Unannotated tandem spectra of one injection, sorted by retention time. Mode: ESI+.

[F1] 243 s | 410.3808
134.1347; 8 / 162.0922; 36 / 187.0217; 12 / 190.0650; 71 / 191.0589; 7 / 283.1421; 98 / 284.1351; 20 / 289.0979; 19 / 330.9946; 30 / 331.9655; 9 / 348.9963; 100 / 350.0296; 15 / 392.0032; 27 / 393.0178; 7

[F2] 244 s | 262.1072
129.9448; 27 / 157.9475; 100 / 175.9378; 46 / 189.9331; 35 / 203.9152; 49 / 217.9263; 88 / 219.0859; 17 / 221.9349; 34 / 230.0319; 25 / 233.0712; 26 / 233.9413; 51 / 242.0646; 21 / 243.0635; 28 / 244.0604; 18

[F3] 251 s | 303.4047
214.0118; 100 / 242.9121; 9 / 253.0000; 65 / 253.9206; 12 / 256.2034; 10 / 256.9534; 14 / 267.1153; 8 / 270.9873; 38 / 272.9612; 10 / 274.0757; 12 / 275.0662; 13 / 284.1391; 39 / 285.0515; 84 / 286.0193; 18

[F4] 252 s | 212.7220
100.0840; 31 / 114.1202; 26 / 138.0919; 34 / 147.1195; 17 / 155.1538; 70 / 168.0844; 35 / 183.1049; 100 / 185.1223; 43 / 192.9671; 75 / 193.1964; 28 / 194.0759; 60 / 195.0529; 22 / 196.8965; 19 / 204.1154; 17

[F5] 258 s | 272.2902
144.0448; 12 / 150.0547; 7 / 175.0065; 7 / 199.0249; 100 / 200.0708; 6 / 212.9983; 25 / 213.9970; 21 / 226.0020; 7 / 227.0337; 27 / 229.0742; 5 / 230.0285; 25 / 253.0316; 5 / 253.9607; 14 / 255.0163; 21

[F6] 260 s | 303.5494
161.9951; 40 / 203.1034; 38 / 214.1423; 31 / 223.1613; 29 / 229.0800; 30 / 233.9681; 26 / 241.0905; 33 / 256.0428; 30 / 257.0168; 38 / 259.0417; 33 / 284.0409; 53 / 285.0477; 100 / 285.9074; 51 / 286.9499; 26

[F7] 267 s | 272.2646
144.1272; 10 / 150.0629; 6 / 175.0147; 9 / 199.0483; 100 / 201.0328; 5 / 213.0081; 26 / 213.9914; 11 / 227.0343; 36 / 230.0663; 40 / 252.1973; 5 / 253.1142; 9 / 254.0787; 10 / 255.0153; 88 / 256.0434; 9

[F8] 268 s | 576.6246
183.1344; 20 / 211.1274; 46 / 212.1511; 7 / 223.1373; 9 / 251.1302; 52 / 252.1372; 7 / 326.1860; 84 / 327.1490; 16 / 433.3093; 5 / 439.2246; 13 / 461.2401; 100 / 462.2492; 28 / 528.0936; 4 / 558.2288; 5

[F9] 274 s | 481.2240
251.0417; 6 / 251.9847; 1 / 268.0190; 2 / 285.0958; 20 / 286.0534; 6 / 313.0738; 100 / 313.7640; 2 / 314.0525; 16 / 390.0450; 2 / 391.1289; 1

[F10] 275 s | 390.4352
166.0772; 3 / 221.9992; 4 / 224.9504; 3 / 239.9912; 5 / 292.0466; 5 / 346.0895; 8 / 347.0847; 100 / 348.0890; 20 / 362.0711; 90 / 363.1288; 13 / 372.1310; 4 / 374.1554; 3 / 375.0591; 21 / 376.0930; 5

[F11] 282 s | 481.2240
285.1585; 22 / 313.0923; 100 / 314.1120; 11 / 361.2155; 6 / 390.1041; 24 / 391.0651; 7 / 421.8708; 6 / 438.0225; 6 / 449.0790; 12 / 462.0517; 15 / 462.3082; 9 / 463.0547; 26 / 464.0415; 14 / 465.0328; 7

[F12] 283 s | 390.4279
239.9854; 9 / 292.0962; 13 / 345.1300; 6 / 346.0969; 6 / 347.1193; 99 / 348.0665; 16 / 361.0973; 6 / 362.0804; 100 / 363.0724; 23 / 371.0924; 18 / 372.0476; 14 / 373.0591; 9 / 375.0853; 18 / 376.1574; 7

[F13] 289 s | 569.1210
213.0640; 13 / 230.0936; 100 / 231.1023; 5 / 329.1443; 26 / 406.8376; 3 / 422.2331; 3 / 501.9593; 4 / 503.2196; 6 / 503.7111; 4 / 549.2252; 5 / 549.9628; 6 / 550.2902; 5 / 551.0308; 3 / 559.7128; 6

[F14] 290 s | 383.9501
161.0229; 13 / 175.0134; 36 / 191.0244; 16 / 308.0135; 25 / 309.0405; 14 / 317.0365; 100 / 324.0668; 12 / 334.0248; 11 / 335.0156; 34 / 352.0663; 45 / 353.1389; 14 / 356.0300; 32 / 365.0889; 15 / 366.0750; 48

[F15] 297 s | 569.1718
230.0947; 100 / 231.0537; 24 / 329.1396; 39 / 330.0502; 28 / 455.1635; 27 / 494.1097; 25 / 503.7385; 23 / 522.1599; 23 / 533.1252; 31 / 549.0596; 30 / 550.0456; 52 / 550.9357; 24 / 551.1423; 27 / 552.1046; 30

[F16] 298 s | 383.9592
160.9903; 8 / 175.0433; 13 / 308.0498; 20 / 316.9922; 13 / 324.0623; 10 / 334.0495; 10 / 336.0792; 13 / 337.0463; 100 / 338.1132; 20 / 352.0976; 17 / 356.0907; 16 / 363.9877; 20 / 365.0664; 31 / 366.0738; 50

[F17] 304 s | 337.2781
132.0600; 5 / 133.0553; 6 / 162.0993; 4 / 190.0616; 5 / 191.9857; 6 / 207.0586; 23 / 217.0540; 5 / 222.0428; 79 / 223.0253; 11 / 277.0451; 10 / 291.0715; 5 / 304.9756; 6 / 319.0721; 100 / 320.1045; 11

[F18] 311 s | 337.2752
132.0959; 7 / 133.0719; 5 / 190.0834; 5 / 203.0159; 5 / 207.0699; 24 / 208.0495; 5 / 217.0359; 7 / 222.0556; 80 / 223.0739; 8 / 277.0247; 16 / 291.0699; 8 / 305.0788; 7 / 319.0919; 100 / 320.0788; 16

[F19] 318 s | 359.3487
136.9939; 31 / 145.0369; 26 / 154.0235; 63 / 192.0043; 23 / 207.0135; 100 / 212.9955; 29 / 229.1315; 22 / 270.0426; 24 / 295.0051; 37 / 327.0299; 40 / 328.0245; 24 / 340.1653; 20 / 341.1695; 77 / 342.0987; 18

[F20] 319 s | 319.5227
162.0534; 20 / 190.0107; 76 / 191.0302; 16 / 203.0668; 34 / 217.0500; 51 / 221.0722; 31 / 221.9820; 26 / 259.0562; 22 / 283.1679; 15 / 287.0554; 19 / 288.0664; 100 / 289.0825; 20 / 291.0797; 33 / 301.1254; 33

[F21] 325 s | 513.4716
171.1378; 2 / 199.1377; 3 / 227.1342; 3 / 245.0799; 100 / 246.0647; 8 / 355.1201; 9 / 356.1259; 6 / 373.1312; 35 / 374.1408; 4 / 414.1599; 35 / 414.6581; 14 / 415.7680; 3 / 486.0607; 3 / 494.1060; 3

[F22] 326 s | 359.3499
137.0486; 58 / 154.0222; 88 / 166.0189; 35 / 192.0082; 29 / 207.0456; 100 / 228.9953; 48 / 237.0212; 48 / 295.0064; 66 / 325.7741; 56 / 327.0837; 51 / 328.0182; 71 / 339.9110; 29 / 341.1324; 60 / 342.1134; 39

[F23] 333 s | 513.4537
245.0923; 100 / 246.0767; 8 / 344.1123; 24 / 355.1577; 10 / 356.0964; 14 / 373.0990; 36 / 414.1632; 37 / 414.7122; 15 / 421.0389; 11 / 422.0355; 23 / 476.9738; 9 / 494.0344; 11 / 495.1317; 15 / 496.1915; 13

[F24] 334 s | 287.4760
213.0261; 33 / 227.2049; 16 / 228.0569; 100 / 228.9680; 24 / 229.1150; 14 / 231.0953; 36 / 244.0755; 47 / 254.1044; 12 / 255.0697; 32 / 258.9367; 30 / 259.0771; 13 / 268.1738; 25 / 269.0731; 48 / 270.1057; 39

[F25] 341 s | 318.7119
187.0370; 8 / 190.0638; 15 / 203.0422; 11 / 217.0498; 30 / 221.0623; 6 / 227.0894; 14 / 257.0793; 9 / 259.0818; 7 / 273.0096; 25 / 287.0573; 100 / 288.0482; 26 / 289.0479; 8 / 299.1298; 20 / 300.1333; 6

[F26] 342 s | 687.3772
229.0358; 25 / 333.1011; 27 / 440.1899; 100 / 619.1913; 83 / 622.1326; 32 / 623.1268; 28 / 624.9273; 25 / 637.9750; 22 / 640.9164; 28 / 654.0446; 34 / 655.0309; 32 / 668.1786; 52 / 669.2134; 56 / 670.0980; 31

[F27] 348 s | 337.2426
132.0524; 6 / 192.0708; 6 / 203.0644; 6 / 207.0434; 25 / 208.0546; 6 / 221.0850; 6 / 222.0228; 83 / 223.0896; 6 / 277.0360; 16 / 291.0777; 9 / 303.0138; 9 / 305.0323; 8 / 319.0792; 100 / 320.0706; 18

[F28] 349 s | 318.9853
162.0443; 25 / 189.1115; 22 / 190.0381; 35 / 217.0249; 18 / 227.1416; 20 / 245.0921; 16 / 272.9811; 18 / 281.1603; 37 / 287.0886; 26 / 288.0387; 60 / 291.0855; 27 / 299.1225; 100 / 300.1647; 17 / 301.1414; 38

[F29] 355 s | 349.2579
159.0468; 14 / 160.0717; 4 / 171.0289; 12 / 175.0323; 17 / 187.0287; 25 / 188.0042; 3 / 189.0213; 4 / 293.0286; 4 / 303.0235; 24 / 304.0355; 6 / 321.0465; 28 / 322.0283; 6 / 330.9992; 100 / 332.0358; 19

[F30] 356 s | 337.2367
132.0273; 5 / 133.0969; 5 / 203.0515; 6 / 207.0513; 33 / 208.0374; 6 / 217.0068; 8 / 221.0552; 6 / 222.0372; 93 / 223.0588; 10 / 277.0270; 13 / 291.0883; 12 / 304.9914; 5 / 319.0619; 100 / 320.0565; 16

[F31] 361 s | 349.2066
159.0510; 10 / 171.0352; 13 / 175.0236; 12 / 187.0330; 24 / 189.0018; 5 / 203.0449; 5 / 293.0346; 7 / 303.0165; 21 / 311.1584; 14 / 321.0258; 22 / 329.1838; 23 / 330.0396; 7 / 331.0119; 100 / 332.0131; 22

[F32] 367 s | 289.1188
187.0230; 100 / 191.0585; 5 / 193.0101; 26 / 197.0840; 4 / 211.0310; 13 / 217.0812; 5 / 242.1169; 6 / 245.0431; 13 / 256.0343; 6 / 259.0532; 5 / 261.2101; 7 / 269.0565; 69 / 270.0696; 20 / 271.1478; 9

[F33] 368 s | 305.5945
121.0137; 3 / 163.0378; 3 / 175.0412; 3 / 190.0137; 12 / 203.0594; 14 / 207.0412; 4 / 218.0285; 5 / 235.0241; 23 / 236.0886; 2 / 268.9986; 7 / 273.0916; 4 / 277.0432; 3 / 287.0294; 100 / 288.0221; 12

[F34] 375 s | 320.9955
186.0661; 57 / 190.0411; 24 / 191.0600; 20 / 192.0483; 27 / 219.0425; 26 / 244.0822; 21 / 257.0341; 14 / 259.0919; 10 / 261.0480; 15 / 271.0193; 33 / 288.1016; 26 / 289.0609; 100 / 290.0849; 15 / 303.0750; 81

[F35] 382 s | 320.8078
137.0783; 6 / 162.0368; 6 / 190.0652; 28 / 203.0693; 15 / 204.0592; 5 / 217.0392; 24 / 221.0514; 14 / 222.0876; 13 / 231.0980; 5 / 259.0770; 6 / 273.1058; 6 / 288.0746; 100 / 289.0568; 21 / 291.0726; 15

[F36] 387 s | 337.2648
133.0991; 6 / 190.0470; 6 / 192.0455; 7 / 203.0977; 6 / 207.0534; 35 / 208.0404; 6 / 217.0612; 7 / 222.0364; 100 / 223.0646; 14 / 277.0447; 22 / 291.1071; 11 / 305.1026; 6 / 319.0760; 86 / 320.0833; 17

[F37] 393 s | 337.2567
133.0517; 7 / 159.9466; 5 / 190.0525; 4 / 192.0457; 10 / 203.0219; 5 / 207.0726; 36 / 217.0166; 6 / 221.0494; 8 / 222.0335; 91 / 223.0744; 16 / 276.9883; 18 / 291.0800; 6 / 319.0936; 100 / 320.0658; 12

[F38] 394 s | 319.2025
189.9843; 21 / 190.8625; 5 / 203.0338; 6 / 204.0119; 10 / 216.9551; 15 / 220.9967; 7 / 222.0382; 12 / 231.0398; 7 / 256.0920; 5 / 259.0814; 7 / 273.1536; 6 / 288.0856; 100 / 289.0391; 13 / 291.0995; 9

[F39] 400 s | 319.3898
137.1092; 6 / 190.0389; 30 / 191.0317; 6 / 203.0642; 13 / 217.0676; 26 / 221.0619; 13 / 222.0526; 12 / 243.0843; 8 / 259.0851; 12 / 287.0588; 7 / 288.0562; 100 / 289.0897; 17 / 291.0814; 17 / 301.2189; 9

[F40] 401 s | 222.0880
142.0520; 20 / 147.0053; 30 / 158.1213; 14 / 160.0973; 52 / 161.9863; 30 / 176.0844; 11 / 177.9648; 10 / 185.1780; 19 / 189.0552; 40 / 189.9885; 83 / 202.0486; 100 / 207.9358; 57 / 208.1832; 13 / 210.9926; 19

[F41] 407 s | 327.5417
189.1210; 12 / 211.1163; 9 / 213.0875; 9 / 215.1655; 10 / 225.1096; 8 / 229.1144; 12 / 239.0600; 8 / 249.1589; 10 / 263.1085; 24 / 267.1404; 13 / 281.1664; 36 / 291.1610; 31 / 309.1840; 100 / 310.1732; 22

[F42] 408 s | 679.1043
330.1161; 11 / 334.2533; 4 / 341.2189; 20 / 343.1041; 100 / 344.1505; 10 / 357.0352; 5 / 359.0928; 66 / 360.1489; 6 / 371.1110; 6 / 573.9637; 5 / 616.8438; 5 / 659.1914; 8 / 661.1313; 10 / 662.1127; 8

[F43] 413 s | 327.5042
147.1032; 7 / 213.1276; 8 / 225.1147; 7 / 227.1114; 12 / 239.1094; 9 / 249.1819; 7 / 253.1545; 9 / 263.1617; 22 / 267.1860; 10 / 281.1716; 31 / 282.1500; 9 / 291.1230; 22 / 309.1354; 100 / 310.1057; 22

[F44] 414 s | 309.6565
145.0922; 14 / 147.0561; 33 / 221.0806; 12 / 223.0903; 23 / 224.1104; 19 / 225.1453; 16 / 227.1387; 21 / 249.1277; 28 / 263.1422; 81 / 267.1077; 27 / 273.1412; 12 / 281.1546; 17 / 291.1201; 100 / 292.1013; 15

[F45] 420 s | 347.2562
209.1564; 4 / 225.1558; 18 / 227.1490; 4 / 243.1653; 5 / 245.1210; 7 / 265.1766; 15 / 271.1347; 5 / 275.1000; 4 / 283.2224; 5 / 293.1375; 22 / 311.1332; 70 / 312.1605; 16 / 329.1647; 100 / 330.1878; 23

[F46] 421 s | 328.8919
169.0934; 5 / 209.1235; 5 / 225.1779; 19 / 226.1591; 7 / 243.1461; 7 / 255.1162; 7 / 265.1536; 15 / 267.1299; 5 / 269.1624; 6 / 283.1736; 11 / 293.1331; 18 / 309.1392; 13 / 311.1393; 100 / 312.1755; 13

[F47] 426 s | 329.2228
209.1221; 5 / 211.1183; 6 / 225.1294; 16 / 226.1683; 5 / 243.1486; 6 / 255.1119; 9 / 265.1606; 19 / 269.1723; 6 / 283.1950; 16 / 293.1796; 25 / 294.1805; 5 / 309.1649; 11 / 311.1683; 100 / 312.1750; 19

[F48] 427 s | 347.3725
225.1081; 11 / 227.1507; 5 / 239.1723; 7 / 257.1694; 11 / 265.2052; 9 / 283.1805; 12 / 287.0112; 11 / 293.1346; 15 / 311.1881; 67 / 312.1340; 6 / 327.1307; 9 / 328.2272; 5 / 329.1512; 100 / 330.1815; 10

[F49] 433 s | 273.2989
171.0463; 1 / 185.0748; 20 / 186.0694; 2 / 199.0689; 16 / 200.0478; 2 / 203.0167; 100 / 204.0168; 10 / 213.0798; 2 / 217.0423; 3 / 241.1851; 2 / 245.0766; 2 / 255.0634; 60 / 256.0566; 7 / 257.8886; 1

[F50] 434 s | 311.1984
183.1096; 19 / 197.1327; 18 / 209.1383; 26 / 211.1320; 24 / 223.1322; 25 / 225.1828; 39 / 226.1589; 18 / 237.1453; 21 / 241.1290; 23 / 251.1238; 45 / 255.1311; 24 / 265.1757; 100 / 275.1625; 21 / 293.1479; 77

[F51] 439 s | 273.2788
171.0703; 14 / 185.0402; 15 / 187.0828; 25 / 197.0816; 16 / 199.0740; 20 / 201.0497; 15 / 203.0364; 100 / 213.0955; 13 / 228.0794; 76 / 229.0731; 12 / 243.0834; 25 / 253.1401; 55 / 255.0541; 71 / 256.0870; 12

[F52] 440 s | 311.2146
171.1402; 15 / 184.1591; 15 / 209.1542; 26 / 211.1542; 16 / 223.1173; 24 / 225.1548; 69 / 226.1479; 50 / 227.1302; 20 / 251.1404; 29 / 265.1707; 100 / 266.1424; 17 / 275.1117; 20 / 283.1660; 28 / 293.1383; 90

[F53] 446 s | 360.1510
153.0880; 9 / 154.0024; 14 / 206.9554; 8 / 213.9377; 21 / 221.0746; 11 / 243.0187; 8 / 243.9964; 11 / 257.9623; 9 / 259.1474; 9 / 315.1503; 9 / 323.1853; 12 / 339.9894; 11 / 341.1174; 100 / 342.2060; 11

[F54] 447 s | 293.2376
183.1036; 35 / 195.0459; 31 / 209.0550; 25 / 211.1139; 33 / 219.0442; 20 / 225.1483; 17 / 233.0196; 22 / 235.1216; 48 / 237.0650; 58 / 249.1074; 21 / 251.0703; 44 / 265.1584; 55 / 273.0468; 40 / 275.1384; 100

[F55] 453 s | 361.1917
159.1716; 12 / 199.0825; 11 / 225.1094; 24 / 251.0765; 27 / 261.1700; 20 / 279.1158; 50 / 297.1667; 98 / 298.1668; 25 / 299.1341; 11 / 307.1380; 18 / 325.1235; 66 / 326.1969; 15 / 343.1581; 100 / 344.1305; 24

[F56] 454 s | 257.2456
130.9291; 10 / 143.0081; 13 / 145.0575; 8 / 155.0999; 35 / 170.0534; 8 / 170.9368; 9 / 173.1003; 45 / 183.0761; 16 / 195.0701; 10 / 197.1139; 36 / 201.0438; 100 / 211.0992; 73 / 237.2310; 8 / 239.1099; 69

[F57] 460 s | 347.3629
211.1547; 8 / 231.1651; 18 / 239.1333; 8 / 257.1266; 100 / 258.1758; 15 / 265.1976; 7 / 269.1460; 7 / 275.1280; 7 / 283.1742; 5 / 293.1982; 9 / 311.1888; 68 / 312.1685; 15 / 329.1577; 71 / 330.1837; 12

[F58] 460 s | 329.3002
209.1305; 5 / 211.1202; 7 / 225.2034; 10 / 231.1949; 6 / 239.1327; 7 / 255.1574; 9 / 257.1517; 37 / 258.1108; 6 / 265.1779; 18 / 269.1443; 10 / 283.1767; 16 / 293.1370; 18 / 311.1572; 100 / 312.1376; 20

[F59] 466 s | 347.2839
211.1438; 8 / 225.1945; 9 / 231.1328; 9 / 257.1262; 66 / 265.1732; 17 / 269.1755; 7 / 275.0962; 8 / 283.1835; 15 / 293.1840; 28 / 311.1594; 100 / 312.1601; 16 / 327.1640; 18 / 329.1575; 99 / 330.1888; 15

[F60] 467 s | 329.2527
213.1376; 7 / 225.1398; 12 / 227.0961; 8 / 229.1402; 7 / 255.1102; 11 / 257.1451; 13 / 265.1544; 14 / 269.1099; 8 / 281.1495; 7 / 283.1678; 30 / 293.1760; 22 / 309.1773; 18 / 311.1531; 100 / 312.1609; 13

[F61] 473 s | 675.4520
209.1042; 13 / 223.2078; 16 / 265.1471; 12 / 275.1373; 14 / 283.1624; 21 / 293.1237; 16 / 311.1661; 100 / 312.1511; 41 / 329.1240; 67 / 330.1833; 19 / 639.2914; 17 / 656.7600; 20 / 657.2721; 44 / 658.0748; 16

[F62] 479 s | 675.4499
251.0860; 10 / 265.1981; 11 / 283.1868; 15 / 293.1334; 15 / 311.2100; 53 / 312.1946; 9 / 329.1689; 34 / 639.1415; 24 / 640.0895; 9 / 641.1323; 9 / 656.2032; 33 / 657.1743; 100 / 657.7283; 12 / 658.1813; 51

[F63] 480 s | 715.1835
369.1805; 91 / 505.0618; 27 / 506.0421; 26 / 594.2181; 28 / 656.2083; 34 / 667.0351; 29 / 670.2144; 21 / 677.1136; 60 / 679.0932; 20 / 685.0417; 45 / 694.1068; 24 / 695.0383; 100 / 696.1844; 78 / 697.1052; 35

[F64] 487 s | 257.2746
144.0461; 13 / 185.0323; 28 / 187.0420; 100 / 195.1023; 16 / 199.0581; 19 / 201.0270; 16 / 209.0777; 33 / 211.0833; 19 / 215.0296; 19 / 227.1293; 18 / 233.8434; 26 / 237.1349; 85 / 239.1205; 41 / 242.0045; 20

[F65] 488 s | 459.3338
223.1620; 11 / 239.0589; 22 / 251.0679; 100 / 252.0694; 24 / 265.0753; 9 / 267.0517; 67 / 321.0194; 13 / 395.1091; 22 / 400.0520; 20 / 413.0855; 24 / 423.1159; 31 / 424.1665; 10 / 441.0977; 42 / 442.0924; 14

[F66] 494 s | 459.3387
175.0509; 9 / 223.0446; 10 / 238.9997; 13 / 249.0644; 12 / 251.0867; 100 / 252.0723; 27 / 267.0544; 47 / 268.0888; 9 / 320.9851; 20 / 395.0645; 16 / 413.1313; 26 / 423.1081; 30 / 441.0820; 31 / 442.0352; 9

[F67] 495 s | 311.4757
159.1073; 11 / 209.0965; 14 / 213.1041; 12 / 223.0908; 28 / 225.1251; 45 / 226.1215; 18 / 251.1274; 29 / 255.1001; 19 / 264.2017; 22 / 265.1534; 82 / 275.0965; 19 / 283.1491; 21 / 293.1356; 100 / 294.1332; 24

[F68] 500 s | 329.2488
209.1703; 13 / 225.1532; 14 / 227.1313; 8 / 237.0759; 6 / 243.1530; 7 / 255.1117; 23 / 265.1397; 26 / 269.1550; 8 / 283.1779; 27 / 293.1675; 32 / 299.2117; 9 / 309.1753; 10 / 311.1497; 100 / 312.1740; 13

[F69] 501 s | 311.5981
183.0923; 19 / 184.1495; 16 / 209.1250; 24 / 211.1623; 16 / 223.1154; 25 / 225.1392; 65 / 226.1432; 50 / 227.1778; 18 / 237.1905; 20 / 251.1473; 22 / 255.1402; 29 / 265.1714; 100 / 283.1505; 26 / 293.1659; 87

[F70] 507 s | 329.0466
223.0976; 12 / 225.1279; 20 / 227.1462; 14 / 255.0956; 25 / 263.1516; 19 / 265.1035; 30 / 281.1435; 40 / 283.1924; 26 / 291.1429; 21 / 293.1223; 18 / 309.1538; 86 / 310.1726; 23 / 311.1512; 100 / 312.1933; 14

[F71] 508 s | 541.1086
155.0805; 9 / 171.1388; 10 / 185.0673; 9 / 192.9638; 9 / 211.0195; 100 / 225.1403; 10 / 227.1890; 25 / 267.2053; 33 / 277.1319; 9 / 295.1732; 10 / 313.1940; 78 / 314.2308; 9 / 522.0895; 9 / 523.1536; 15

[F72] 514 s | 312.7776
185.1054; 30 / 209.0812; 26 / 211.1038; 33 / 213.1251; 28 / 225.1686; 77 / 226.0996; 27 / 227.1817; 100 / 228.1431; 46 / 251.1507; 28 / 265.1375; 61 / 267.1162; 80 / 277.1384; 33 / 293.1468; 65 / 295.1436; 100

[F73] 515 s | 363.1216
249.0187; 15 / 265.0170; 9 / 274.9827; 27 / 276.0089; 9 / 288.9955; 22 / 292.9792; 52 / 307.0660; 9 / 316.9849; 100 / 318.0201; 19 / 333.0153; 13 / 335.0363; 66 / 336.0502; 10 / 344.9499; 37 / 345.9626; 10

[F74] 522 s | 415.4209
117.0763; 3 / 119.0921; 100 / 120.0881; 9 / 126.9841; 5 / 133.0534; 20 / 151.0303; 4 / 247.0302; 7 / 277.0577; 12 / 279.0597; 4 / 295.0674; 29 / 370.1060; 3 / 396.0197; 5 / 397.1685; 21 / 398.2488; 4

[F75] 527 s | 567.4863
293.0452; 2 / 486.0967; 1 / 498.9604; 2 / 513.1383; 3 / 514.1187; 3 / 531.0999; 73 / 532.0878; 25 / 533.1027; 7 / 549.0946; 100 / 550.0841; 36 / 551.1090; 6

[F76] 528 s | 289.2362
134.1215; 10 / 167.1417; 12 / 177.1344; 8 / 193.0619; 14 / 195.0427; 87 / 213.0216; 100 / 227.1472; 15 / 231.0261; 8 / 241.1183; 21 / 242.2471; 7 / 261.1398; 22 / 269.1063; 48 / 270.1855; 12 / 271.0143; 8

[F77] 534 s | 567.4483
217.0946; 2 / 257.0140; 2 / 381.0296; 2 / 513.0549; 7 / 514.1288; 5 / 515.1405; 2 / 531.0802; 81 / 532.0560; 26 / 533.1126; 6 / 548.0460; 3 / 548.3190; 2 / 549.0583; 100 / 550.0696; 34 / 551.0884; 4

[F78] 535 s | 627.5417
185.0316; 9 / 272.0757; 11 / 273.0712; 8 / 290.1018; 40 / 338.2104; 27 / 339.1624; 10 / 481.1946; 11 / 498.2430; 12 / 522.2067; 12 / 582.1338; 14 / 582.3948; 9 / 609.2283; 12 / 610.2094; 100 / 611.2620; 36

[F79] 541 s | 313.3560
159.1282; 25 / 183.0573; 21 / 197.0922; 37 / 211.1228; 50 / 215.1365; 25 / 225.1445; 30 / 239.1484; 26 / 243.0971; 41 / 253.1424; 40 / 257.1041; 53 / 267.2069; 100 / 268.2037; 30 / 295.1388; 75 / 296.1436; 29

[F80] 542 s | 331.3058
159.1414; 6 / 197.0812; 5 / 211.1578; 5 / 215.1745; 10 / 243.0511; 6 / 257.0941; 5 / 267.1622; 8 / 268.1713; 5 / 271.1038; 5 / 285.1398; 5 / 295.1641; 15 / 311.1394; 5 / 313.1843; 100 / 314.1891; 21

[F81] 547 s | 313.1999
159.1463; 42 / 173.1258; 41 / 211.1357; 43 / 225.1160; 40 / 227.1449; 63 / 229.1423; 53 / 239.1131; 39 / 251.1623; 28 / 257.1184; 33 / 265.1425; 53 / 267.1873; 75 / 277.1873; 50 / 293.1552; 49 / 295.1745; 100

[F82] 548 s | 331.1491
225.1204; 5 / 227.1967; 8 / 229.1469; 4 / 239.2064; 5 / 257.1399; 5 / 265.1255; 5 / 267.1793; 11 / 283.1430; 7 / 293.1783; 6 / 295.2033; 17 / 311.1840; 34 / 312.1403; 7 / 313.1740; 100 / 314.1792; 17

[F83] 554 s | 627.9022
257.1060; 11 / 274.1321; 20 / 275.1014; 40 / 292.1050; 34 / 310.2486; 12 / 338.2290; 29 / 356.2411; 17 / 425.2730; 13 / 496.3237; 15 / 524.2538; 23 / 601.2510; 15 / 610.2635; 44 / 611.2632; 100 / 612.2081; 62

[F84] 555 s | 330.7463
187.1842; 6 / 211.1455; 11 / 225.1804; 11 / 227.1154; 15 / 255.1675; 12 / 265.1790; 16 / 267.1180; 14 / 283.1608; 15 / 285.1199; 6 / 293.1253; 27 / 295.2333; 9 / 311.1592; 100 / 312.1859; 19 / 313.1800; 67

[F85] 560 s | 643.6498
288.0392; 18 / 289.0491; 3 / 306.0818; 9 / 338.2661; 4 / 425.2517; 3 / 482.2528; 3 / 483.2719; 3 / 494.2943; 6 / 508.3035; 3 / 599.2499; 23 / 600.2642; 10 / 625.2271; 100 / 626.2172; 36 / 627.2689; 6

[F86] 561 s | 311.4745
171.1187; 18 / 183.1265; 14 / 184.1421; 48 / 209.1036; 23 / 211.1145; 16 / 223.1280; 14 / 225.1630; 85 / 226.1426; 100 / 227.1505; 16 / 251.0568; 10 / 265.1715; 47 / 266.1749; 13 / 269.0797; 11 / 293.1285; 23

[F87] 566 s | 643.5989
211.1458; 6 / 267.1429; 5 / 295.1215; 7 / 313.1969; 69 / 314.1458; 8 / 331.1806; 5 / 425.2195; 4 / 580.4075; 4 / 599.2571; 10 / 600.3016; 7 / 607.4075; 8 / 608.2944; 6 / 625.2947; 100 / 626.3085; 40

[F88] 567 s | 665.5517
314.2342; 13 / 332.3308; 10 / 437.1678; 9 / 443.2332; 10 / 490.2296; 7 / 504.3058; 7 / 516.0886; 16 / 517.1683; 7 / 534.2513; 100 / 535.2797; 32 / 536.2548; 6 / 560.2937; 19 / 621.1996; 15 / 647.1644; 9

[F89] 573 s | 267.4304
145.1439; 12 / 154.9642; 7 / 157.1062; 7 / 159.1063; 18 / 169.0043; 10 / 171.0932; 17 / 173.0866; 23 / 183.0052; 9 / 185.1463; 6 / 197.1380; 43 / 211.1229; 100 / 212.0681; 11 / 225.1293; 76 / 239.1269; 19

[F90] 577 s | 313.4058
171.1584; 12 / 197.1437; 11 / 211.1371; 19 / 213.1494; 15 / 225.1610; 14 / 227.1602; 36 / 228.1919; 22 / 231.1200; 12 / 253.1632; 27 / 257.1470; 18 / 267.1703; 100 / 268.1907; 19 / 277.1511; 18 / 295.1657; 52

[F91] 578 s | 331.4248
211.1909; 3 / 225.1710; 4 / 227.1667; 13 / 228.2056; 4 / 243.1926; 3 / 253.2212; 2 / 267.2074; 17 / 268.2206; 3 / 277.1660; 4 / 285.2138; 3 / 295.2107; 13 / 296.1951; 3 / 313.1870; 100 / 314.1918; 22

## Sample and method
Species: Fungi
Mass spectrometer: amaZon X
Preparation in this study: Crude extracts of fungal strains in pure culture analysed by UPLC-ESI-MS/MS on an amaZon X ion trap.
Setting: root endosphere isolate
Material: crude extract of pure fungal culture
Method: UPLC-ESI-MS/MS, amaZon X
Title: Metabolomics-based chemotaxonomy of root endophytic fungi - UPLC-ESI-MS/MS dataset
